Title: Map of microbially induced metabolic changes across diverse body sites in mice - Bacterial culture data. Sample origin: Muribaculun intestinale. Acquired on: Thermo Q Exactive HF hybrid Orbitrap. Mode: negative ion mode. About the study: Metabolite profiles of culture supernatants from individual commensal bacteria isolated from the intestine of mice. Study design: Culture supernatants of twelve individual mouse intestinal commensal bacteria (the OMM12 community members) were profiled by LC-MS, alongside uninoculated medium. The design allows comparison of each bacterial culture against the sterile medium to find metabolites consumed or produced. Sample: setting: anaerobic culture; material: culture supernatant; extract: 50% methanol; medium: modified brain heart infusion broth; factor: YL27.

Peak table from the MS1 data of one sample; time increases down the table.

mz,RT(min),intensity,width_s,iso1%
171.029,4.42,1.5e4,8,-
316.897,4.43,4.1e4,5,-
114.056,4.43,4.0e4,5,-
226.082,4.43,2.3e4,7,-
318.894,4.43,2.1e4,5,-
291.957,4.43,1.5e4,4,-
260.020,4.43,1.4e4,5,-
171.007,4.43,1.3e4,6,-
234.955,4.43,1.2e4,6,-
136.028,4.44,5.5e4,6,-
203.018,4.44,4.9e4,6,-
92.025,4.44,4.0e4,6,-
162.982,4.44,2.4e4,12,-
158.045,4.44,2.3e4,6,-
220.047,4.44,1.5e4,6,-
181.036,4.44,1.4e4,5,-
190.071,4.46,1.9e4,8,-
454.082,4.46,1.2e4,4,-
362.147,4.47,9.0e4,6,15
411.187,4.47,4.8e4,6,22
426.095,4.47,1.4e4,6,-
394.158,4.47,1.3e4,6,-
389.166,4.48,3.6e4,6,-
568.296,4.48,2.5e4,4,-
135.060,4.48,1.7e4,8,-
421.181,4.49,8.4e4,5,-
277.095,4.49,4.6e4,4,-
341.043,4.49,2.7e4,4,-
483.244,4.49,2.7e4,4,-
299.076,4.49,1.3e4,4,-
144.030,4.50,8.4e4,6,-
159.029,4.50,3.9e4,6,-
199.108,4.50,3.6e4,7,-
322.103,4.50,3.6e4,6,-
361.114,4.50,1.6e4,6,-
312.074,4.50,1.6e4,6,-
324.092,4.50,1.4e4,6,-
115.020,4.50,1.4e4,21,-
185.949,4.51,5.5e4,4,-
136.909,4.51,1.3e4,35,-
102.956,4.53,4.2e4,42,-
250.071,4.53,1.3e4,4,-
214.082,4.54,1.2e5,7,8
218.816,4.54,7.8e4,12,-
220.813,4.54,7.3e4,12,-
157.872,4.54,5.9e4,9,-
102.948,4.54,5.1e4,23,-
339.198,4.54,3.9e4,14,18
369.114,4.54,3.3e4,28,-
222.810,4.54,2.0e4,12,-
180.899,4.54,1.9e4,23,-
159.869,4.54,1.8e4,24,-
443.190,4.54,1.7e4,9,-
398.090,4.54,1.4e4,22,-
258.915,4.54,1.3e4,12,-
167.836,4.54,1.2e4,8,-
157.036,4.55,3.8e4,6,-
134.865,4.55,3.5e4,13,-
169.833,4.55,1.2e4,8,-
143.046,4.57,1.9e4,7,-
173.056,4.59,9.1e4,7,-
202.035,4.59,8.6e4,10,-
113.035,4.59,5.4e4,7,-
151.060,4.59,3.5e4,10,-
188.932,4.59,1.9e4,23,-
228.980,4.59,1.5e4,7,-
144.943,4.59,1.4e4,27,-
115.040,4.59,1.2e4,15,-
160.061,4.60,1.2e5,8,-
341.043,4.60,9.3e4,5,12
130.058,4.60,7.7e4,8,-
325.183,4.60,7.1e4,12,21
326.095,4.60,5.9e4,5,-
348.116,4.60,5.8e4,5,17
401.959,4.60,5.3e4,4,-
242.115,4.60,4.1e4,4,-
197.129,4.60,3.8e4,5,-
387.048,4.60,3.6e4,5,-
505.226,4.60,3.2e4,3,23
299.077,4.60,3.0e4,5,-
325.079,4.60,2.6e4,5,-
261.087,4.60,2.3e4,5,-
145.931,4.60,2.3e4,25,-
263.100,4.60,2.2e4,5,-
369.030,4.60,2.2e4,6,-
371.181,4.60,2.1e4,3,-
396.061,4.60,2.0e4,3,-
353.131,4.60,1.7e4,3,-
405.953,4.60,1.6e4,4,-
331.149,4.60,1.5e4,5,-
329.086,4.60,1.5e4,4,-
336.040,4.60,1.4e4,3,-
141.959,4.60,1.3e4,25,-
300.101,4.60,1.3e4,5,-
345.129,4.60,1.2e4,4,-
403.956,4.61,4.8e4,4,-
526.224,4.61,2.7e4,5,-
353.083,4.61,1.3e4,4,-
229.938,4.61,1.2e4,30,-
328.186,4.62,9.2e4,5,14
311.167,4.62,5.3e4,11,20
185.949,4.62,4.5e4,3,-
255.821,4.62,3.1e4,7,-
257.818,4.62,2.8e4,8,-
89.009,4.62,1.5e4,5,-
157.967,4.62,1.3e4,26,-
259.815,4.62,1.2e4,7,-
201.801,4.63,6.0e4,7,-
244.849,4.63,3.0e4,11,-
101.980,4.63,2.6e4,9,-
207.918,4.63,2.1e4,7,-
146.923,4.63,2.0e4,14,-
162.838,4.63,2.0e4,15,-
331.103,4.63,2.0e4,24,-
246.846,4.64,3.0e4,12,-
193.815,4.64,2.6e4,9,-
224.826,4.64,2.5e4,5,-
222.829,4.64,2.4e4,6,-
208.855,4.64,2.1e4,5,-
392.142,4.65,3.6e4,4,-
387.139,4.65,2.7e4,5,-
112.953,4.65,1.3e4,5,-
292.870,4.66,6.1e4,6,-
245.059,4.66,4.6e4,6,-
187.041,4.66,2.8e4,6,-
285.144,4.66,2.8e4,7,-
252.086,4.66,2.7e4,6,-
277.139,4.66,2.6e4,9,-
297.151,4.66,2.1e4,6,-
155.865,4.66,1.8e4,7,-
175.024,4.66,1.6e4,7,-
215.103,4.66,1.4e4,5,-
316.150,4.66,1.4e4,8,-
161.913,4.66,1.4e4,8,-
435.153,4.66,1.4e4,2,-
185.092,4.66,1.2e4,9,-
242.012,4.67,4.4e4,6,-
121.029,4.67,4.4e4,11,-
388.186,4.67,4.2e4,4,-
246.933,4.67,4.0e4,8,-
321.172,4.67,2.6e4,5,-
501.200,4.67,2.6e4,5,-
300.791,4.67,2.0e4,4,-
343.124,4.67,1.7e4,7,-
248.930,4.67,1.6e4,3,-
286.880,4.67,1.4e4,4,-
290.113,4.67,1.3e4,5,-
600.307,4.68,5.6e4,4,41
310.996,4.68,4.7e4,10,-
139.006,4.68,2.3e4,8,-
188.941,4.68,2.3e4,8,-
517.228,4.68,2.1e4,4,-
412.019,4.68,1.9e4,3,-
616.296,4.68,1.9e4,2,-
473.169,4.68,1.5e4,2,-
191.972,4.68,1.2e4,4,-
360.176,4.69,9.4e4,7,17
699.375,4.69,6.9e4,4,37
246.058,4.69,6.0e4,7,-
295.090,4.69,5.9e4,6,-
164.011,4.69,4.3e4,8,-
269.939,4.69,4.1e4,10,-
61.997,4.69,3.9e4,6,-
600.268,4.69,3.7e4,3,-
225.965,4.69,3.5e4,9,-
456.069,4.69,3.2e4,5,-
153.868,4.69,2.2e4,15,-
182.093,4.69,2.2e4,5,-
351.999,4.69,2.2e4,7,-
182.009,4.69,2.2e4,14,-
124.987,4.69,2.0e4,11,-
322.025,4.69,2.0e4,5,-
419.155,4.69,1.9e4,5,-
296.036,4.69,1.8e4,10,-
98.949,4.69,1.8e4,5,-
258.074,4.69,1.7e4,5,-
374.101,4.69,1.7e4,4,-
339.999,4.69,1.6e4,6,-
166.008,4.69,1.5e4,7,-
266.983,4.69,1.4e4,7,-
212.055,4.69,1.4e4,4,-
272.957,4.69,1.4e4,10,-
412.052,4.69,1.3e4,9,-
183.113,4.70,1.2e5,5,9
282.978,4.70,1.2e5,6,13
263.079,4.70,1.1e5,5,11
355.014,4.70,9.8e4,5,-
477.194,4.70,9.5e4,4,24
539.106,4.70,6.1e4,5,28
512.208,4.70,5.8e4,5,-
394.100,4.70,5.1e4,5,21
189.040,4.70,4.6e4,5,-
229.936,4.70,4.2e4,9,-
287.123,4.70,4.1e4,7,-
456.210,4.70,3.4e4,4,-
294.129,4.70,2.8e4,7,-
334.100,4.70,2.7e4,7,-
93.045,4.70,2.5e4,9,-
554.129,4.70,2.4e4,5,-
328.028,4.70,2.4e4,6,-
459.244,4.70,2.4e4,5,-
210.957,4.70,2.3e4,8,-
82.029,4.70,1.9e4,6,-
269.962,4.70,1.8e4,5,-
638.174,4.70,1.7e4,2,-
318.998,4.70,1.7e4,7,-
245.061,4.70,1.7e4,5,-
169.958,4.70,1.7e4,5,-
368.030,4.70,1.6e4,5,-
154.998,4.70,1.6e4,13,-
127.648,4.70,1.5e4,4,-
328.983,4.70,1.4e4,6,-
311.064,4.70,1.4e4,4,-
297.030,4.70,1.4e4,8,-
123.970,4.70,1.2e4,4,-
232.931,4.71,8.5e4,10,-
228.959,4.71,8.0e4,8,-
293.141,4.71,6.1e4,5,-
201.039,4.71,3.6e4,5,-
357.142,4.71,3.1e4,4,-
382.046,4.71,2.5e4,6,-
124.991,4.71,2.4e4,7,-
390.868,4.71,2.2e4,16,-
127.654,4.71,2.1e4,9,-
100.040,4.71,2.0e4,5,-
285.061,4.71,2.0e4,7,-
59.996,4.71,2.0e4,2,-
127.685,4.71,2.0e4,5,-
128.386,4.71,1.8e4,10,-
265.147,4.71,1.7e4,8,-
172.041,4.71,1.7e4,5,-
328.054,4.71,1.7e4,4,-
214.071,4.71,1.2e4,13,-
317.116,4.72,5.8e4,5,-
191.030,4.72,4.2e4,8,-
127.648,4.72,3.8e4,5,-
128.423,4.72,3.5e4,5,-
505.192,4.72,2.4e4,4,-
169.025,4.72,2.3e4,49,-
529.150,4.72,2.1e4,5,-
156.030,4.72,2.0e4,5,-
188.932,4.72,1.5e4,3,-
373.032,4.72,1.2e4,5,-
373.991,4.73,3.6e4,10,-
375.129,4.73,2.9e4,4,-
96.960,4.73,2.9e4,15,-
246.087,4.73,2.5e4,4,-
346.972,4.73,2.3e4,11,-
128.417,4.73,1.9e4,5,-
130.050,4.73,1.5e4,15,-
151.947,4.73,1.4e4,10,-
414.140,4.73,1.3e4,12,-
358.124,4.73,1.2e4,9,-
406.124,4.74,8.5e4,4,19
128.023,4.74,7.3e4,8,-
130.041,4.74,5.7e4,9,-
430.082,4.74,4.5e4,10,-
174.040,4.74,2.4e4,13,-
443.176,4.74,2.0e4,8,-
314.991,4.74,2.0e4,9,-
428.105,4.74,1.4e4,2,-
203.082,4.74,1.4e4,2,-
446.056,4.74,1.2e4,6,-
213.123,4.75,1.0e5,12,14
261.958,4.75,7.1e4,4,-
235.032,4.75,6.0e4,16,-
211.996,4.75,6.0e4,17,-
651.328,4.75,3.7e4,4,-
107.036,4.75,3.6e4,4,-
187.990,4.75,3.5e4,15,-
228.986,4.75,3.4e4,14,-
606.319,4.75,3.3e4,4,-
312.996,4.75,3.2e4,12,-
276.076,4.75,3.0e4,9,-
469.265,4.75,1.9e4,5,-
227.066,4.75,1.8e4,4,-
362.157,4.75,1.8e4,3,-
602.281,4.75,1.7e4,3,-
564.164,4.75,1.5e4,5,-
63.992,4.75,1.4e4,15,-
277.072,4.76,1.2e5,14,10
374.170,4.76,8.6e4,4,24
170.023,4.76,4.6e4,5,-
233.971,4.76,4.2e4,4,-
219.062,4.76,3.9e4,5,-
503.213,4.76,2.7e4,3,-
85.012,4.76,2.5e4,15,-
359.144,4.76,2.3e4,7,-
396.012,4.76,2.3e4,5,-
267.952,4.76,2.2e4,13,-
364.036,4.76,2.0e4,9,-
340.077,4.76,1.7e4,4,-
172.020,4.76,1.7e4,5,-
232.081,4.76,1.7e4,8,-
224.078,4.76,1.6e4,4,-
378.983,4.76,1.6e4,9,-
591.062,4.76,1.5e4,7,-
129.066,4.76,1.4e4,5,-
216.035,4.77,4.7e4,4,-
128.025,4.77,4.7e4,5,-
423.223,4.77,4.6e4,5,31
180.052,4.77,4.0e4,5,-
85.999,4.77,3.8e4,19,-
61.997,4.77,3.8e4,5,-
305.113,4.77,2.3e4,4,-
362.874,4.77,2.0e4,124,-
551.212,4.77,1.8e4,4,-
455.249,4.77,1.7e4,7,-
82.954,4.77,1.2e4,13,-
185.993,4.78,1.2e5,13,-
372.158,4.78,6.5e4,4,-
422.170,4.78,5.5e4,4,-
128.047,4.78,4.3e4,7,-
245.113,4.78,3.0e4,7,-
347.046,4.78,2.9e4,13,-
334.998,4.78,2.8e4,10,-
411.223,4.78,2.7e4,13,-
201.967,4.78,1.7e4,8,-
270.145,4.78,1.6e4,6,-
323.880,4.78,1.6e4,4,-
435.153,4.78,1.6e4,3,-
336.949,4.78,1.4e4,10,-
652.331,4.78,1.3e4,4,-
229.915,4.78,1.2e4,29,-
366.107,4.79,1.0e5,7,19
278.980,4.79,9.5e4,8,9
273.964,4.79,9.3e4,17,-
318.736,4.79,7.2e4,21,-
190.071,4.79,6.1e4,6,-
260.113,4.79,5.8e4,10,-
306.967,4.79,5.1e4,14,-
265.110,4.79,4.6e4,7,-
424.030,4.79,4.2e4,6,-
393.186,4.79,2.7e4,5,-
421.181,4.79,2.7e4,8,-
165.990,4.79,2.6e4,15,-
243.134,4.79,2.6e4,10,-
227.053,4.79,2.5e4,8,-
231.944,4.79,2.4e4,5,-
309.094,4.79,2.2e4,7,-
312.975,4.79,2.2e4,17,-
297.078,4.79,2.1e4,15,-
332.004,4.79,1.4e4,8,-
400.159,4.79,1.3e4,4,-
197.984,4.79,1.2e4,4,-
362.016,4.79,1.2e4,8,-
309.118,4.79,1.2e4,9,-
149.045,4.80,9.3e4,12,-
61.979,4.80,3.2e4,4,-
319.982,4.80,2.9e4,9,-
212.001,4.80,2.2e4,4,-
547.166,4.80,1.4e4,6,-
279.980,4.80,1.3e4,4,-
271.985,4.80,1.3e4,12,-
286.880,4.80,1.2e4,16,-
101.941,4.80,1.2e4,14,-
263.936,4.80,1.2e4,4,-
124.954,4.81,1.8e4,17,-
338.171,4.82,7.2e4,6,13
256.118,4.82,6.2e4,11,-
85.029,4.82,5.6e4,11,-
358.143,4.82,5.2e4,4,-
162.048,4.82,3.3e4,11,-
114.027,4.82,2.8e4,9,-
144.038,4.82,2.2e4,9,-
517.228,4.82,1.4e4,3,-
244.949,4.82,1.2e4,14,-
388.186,4.84,6.6e4,4,23
185.056,4.84,6.6e4,12,-
240.048,4.84,3.4e4,15,-
95.013,4.84,3.0e4,8,-
295.946,4.84,2.7e4,20,-
285.144,4.84,2.3e4,11,-
68.995,4.84,1.6e4,8,-
89.009,4.84,1.4e4,6,-
130.014,4.85,9.1e4,5,-
128.061,4.85,7.3e4,4,-
310.077,4.85,3.7e4,4,-
144.991,4.85,1.9e4,3,-
88.988,4.85,1.6e4,30,-
237.079,4.85,1.5e4,6,-
177.040,4.85,1.3e4,11,-
269.113,4.85,1.3e4,5,-
128.932,4.85,1.2e4,4,-
161.913,4.85,1.2e4,9,-
347.093,4.86,8.2e4,18,-
441.197,4.86,4.1e4,7,-
61.979,4.86,3.9e4,6,-
229.959,4.86,3.6e4,15,-
309.042,4.86,2.9e4,4,-
270.090,4.86,2.6e4,14,-
207.050,4.86,1.9e4,12,-
217.930,4.86,1.5e4,14,-
146.965,4.87,7.5e4,6,-
207.918,4.87,3.1e4,6,-
222.829,4.87,3.1e4,6,-
224.826,4.87,2.8e4,6,-
184.072,4.87,2.7e4,6,-
101.980,4.87,2.5e4,8,-
290.954,4.87,2.4e4,15,-
